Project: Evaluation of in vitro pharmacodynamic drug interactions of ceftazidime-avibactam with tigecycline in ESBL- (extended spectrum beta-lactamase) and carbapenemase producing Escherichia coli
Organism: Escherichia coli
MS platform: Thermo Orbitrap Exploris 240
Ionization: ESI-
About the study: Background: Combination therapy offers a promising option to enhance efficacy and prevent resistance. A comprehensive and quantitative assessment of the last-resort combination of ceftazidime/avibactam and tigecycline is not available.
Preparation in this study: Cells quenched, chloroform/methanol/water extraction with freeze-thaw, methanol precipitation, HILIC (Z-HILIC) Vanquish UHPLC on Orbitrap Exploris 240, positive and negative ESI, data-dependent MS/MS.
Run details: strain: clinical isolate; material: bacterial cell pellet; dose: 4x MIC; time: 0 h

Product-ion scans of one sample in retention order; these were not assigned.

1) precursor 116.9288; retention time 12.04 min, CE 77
(73.0297, 100); (99.0090, 10)

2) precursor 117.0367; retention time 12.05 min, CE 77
(73.0296, 100); (99.0089, 10)

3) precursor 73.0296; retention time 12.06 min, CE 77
(73.0296, 100)

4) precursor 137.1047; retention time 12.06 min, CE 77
(94.9814, 13); (99.9261, 55); (137.1046, 100)

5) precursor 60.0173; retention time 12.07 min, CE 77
(60.0173, 100)

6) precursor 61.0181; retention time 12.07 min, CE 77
(46.0107, 1); (61.0182, 100)

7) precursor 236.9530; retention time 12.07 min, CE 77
(59.0141, 5); (94.0889, 4); (99.9260, 44); (100.9333, 6); (116.9287, 100); (139.0007, 5)

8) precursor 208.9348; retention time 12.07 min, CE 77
(51.9476, 72); (64.6151, 70); (88.8227, 78); (92.3147, 72); (93.2660, 100); (109.9179, 72); (150.8573, 71)

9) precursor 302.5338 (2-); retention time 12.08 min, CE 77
(77.9360, 15); (78.9591, 100); (96.9699, 18); (282.0397, 21); (295.7448, 18)

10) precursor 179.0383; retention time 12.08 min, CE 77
(47.4474, 100); (62.0434, 78); (96.9286, 88); (97.7741, 81); (136.9708, 83)

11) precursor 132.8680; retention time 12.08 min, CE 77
(71.0140, 11); (92.9527, 8); (115.0043, 27); (132.8683, 100)

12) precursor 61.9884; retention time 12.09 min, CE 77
(45.9935, 8); (61.9885, 100)

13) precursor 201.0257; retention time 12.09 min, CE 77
(59.0139, 100); (62.0946, 4); (156.9602, 8); (201.0253, 7)

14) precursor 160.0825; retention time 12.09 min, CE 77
(69.9805, 37); (98.0626, 56); (123.9308, 35); (160.0825, 100)

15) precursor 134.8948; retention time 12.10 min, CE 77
(99.9260, 13); (134.8949, 100)

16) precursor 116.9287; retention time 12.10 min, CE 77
(73.0296, 100); (99.0089, 9); (99.9260, 11); (116.9288, 31)

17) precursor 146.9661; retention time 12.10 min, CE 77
(47.3746, 4); (51.7647, 4); (54.4319, 3); (61.9884, 100); (141.0321, 4)

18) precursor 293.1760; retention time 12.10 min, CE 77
(174.1284, 9); (220.1462, 44); (221.1549, 100); (236.1056, 47)

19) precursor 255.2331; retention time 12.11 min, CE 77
(61.2171, 6); (255.2328, 100)

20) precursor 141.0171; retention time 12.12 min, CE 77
(59.0139, 100)

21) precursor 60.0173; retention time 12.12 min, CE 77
(60.0173, 100)

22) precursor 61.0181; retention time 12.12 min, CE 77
(53.0397, 1); (61.0181, 100)

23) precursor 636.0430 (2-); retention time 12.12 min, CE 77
(174.8614, 80); (390.2784, 92); (818.8232, 100)

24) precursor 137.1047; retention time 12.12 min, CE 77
(53.9258, 12); (68.9539, 11); (76.9699, 17); (94.9802, 15); (99.9259, 64); (137.1050, 100)

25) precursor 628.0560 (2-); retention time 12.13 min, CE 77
(138.4202, 8); (156.4398, 9); (180.9073, 14); (198.9175, 69); (211.0022, 10); (216.9288, 21); (223.3913, 9); (240.9293, 87); (252.2325, 10); (282.0389, 37); (289.6376, 8); (300.0483, 31); (300.9490, 20); (312.9519, 23); (323.0294, 11); (381.9708, 15); (383.9901, 13); (401.9981, 100); (424.9756, 47); (444.0087, 54); (495.0191, 36); (513.0209, 13); (531.7996, 9); (537.8726, 10); (585.0507, 61); (628.0549, 92); (673.4979, 9)

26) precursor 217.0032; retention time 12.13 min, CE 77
(59.0139, 100); (116.9291, 5); (174.9927, 37); (217.0036, 7)

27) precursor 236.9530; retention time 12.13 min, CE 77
(59.0140, 4); (72.3368, 3); (76.4747, 3); (99.9260, 28); (116.9287, 100); (128.3257, 4)

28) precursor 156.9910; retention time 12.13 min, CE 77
(59.0139, 100); (67.0633, 8); (67.6734, 9); (138.2885, 8)

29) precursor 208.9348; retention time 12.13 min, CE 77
(55.9694, 100); (68.4850, 90); (76.1585, 88); (76.4660, 85); (89.5029, 99); (95.9152, 90); (181.0876, 98)

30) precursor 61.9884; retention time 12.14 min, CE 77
(45.9935, 6); (61.9885, 100)

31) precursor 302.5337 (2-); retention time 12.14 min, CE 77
(78.9592, 100); (80.0362, 15); (111.0202, 25); (376.8164, 15)

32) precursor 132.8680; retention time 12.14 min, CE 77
(60.8872, 8); (71.0140, 14); (115.0043, 18); (132.8681, 100)

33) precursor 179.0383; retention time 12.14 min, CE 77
(46.5997, 100); (63.4138, 85); (92.5100, 93)

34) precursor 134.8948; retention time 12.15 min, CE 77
(99.9261, 14); (111.9496, 1); (134.8948, 100)

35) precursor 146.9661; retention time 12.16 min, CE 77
(45.9934, 5); (61.9885, 100)

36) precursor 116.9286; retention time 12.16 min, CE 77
(73.0296, 100); (99.0090, 9); (99.9259, 22); (116.9287, 67)

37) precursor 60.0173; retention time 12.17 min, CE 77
(60.0173, 100)

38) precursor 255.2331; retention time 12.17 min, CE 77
(228.2329, 4); (255.2328, 100)

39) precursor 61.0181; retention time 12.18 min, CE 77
(61.0182, 100)

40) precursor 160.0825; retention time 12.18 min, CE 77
(98.0630, 51); (123.8911, 34); (160.0830, 100)

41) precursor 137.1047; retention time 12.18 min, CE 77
(45.0688, 11); (99.9262, 33); (117.9827, 11); (137.1048, 100)

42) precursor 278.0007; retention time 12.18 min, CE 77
(63.3352, 97); (83.7203, 96); (150.8783, 100)

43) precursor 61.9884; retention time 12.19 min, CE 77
(45.9935, 7); (61.9885, 100)

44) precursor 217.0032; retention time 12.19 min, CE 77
(59.0139, 100); (82.0602, 3); (174.9926, 26); (217.0040, 10)

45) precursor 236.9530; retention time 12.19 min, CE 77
(59.0140, 5); (76.9713, 5); (99.9258, 28); (116.9287, 100)

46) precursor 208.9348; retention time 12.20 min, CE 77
(48.7921, 79); (51.0461, 68); (66.2758, 70); (67.6993, 61); (76.2226, 77); (78.3605, 77); (101.8432, 62); (106.3131, 80); (107.3708, 100); (107.6688, 72)

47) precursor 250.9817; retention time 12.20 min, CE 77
(54.0062, 82); (60.6653, 99); (71.6921, 99); (95.3397, 95); (153.7486, 100); (196.9953, 96); (236.2143, 91)

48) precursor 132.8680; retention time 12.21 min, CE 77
(40.3213, 7); (40.7437, 8); (46.4496, 7); (50.2808, 8); (51.2330, 7); (107.5928, 7); (115.0036, 13); (121.6977, 8); (129.5337, 8); (132.8681, 100)

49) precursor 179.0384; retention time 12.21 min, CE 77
(40.9711, 97); (80.2423, 100); (85.6083, 83); (90.3177, 82); (105.8985, 86)

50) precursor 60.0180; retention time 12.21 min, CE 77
(60.0173, 100)

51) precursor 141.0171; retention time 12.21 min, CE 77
(59.0139, 100)
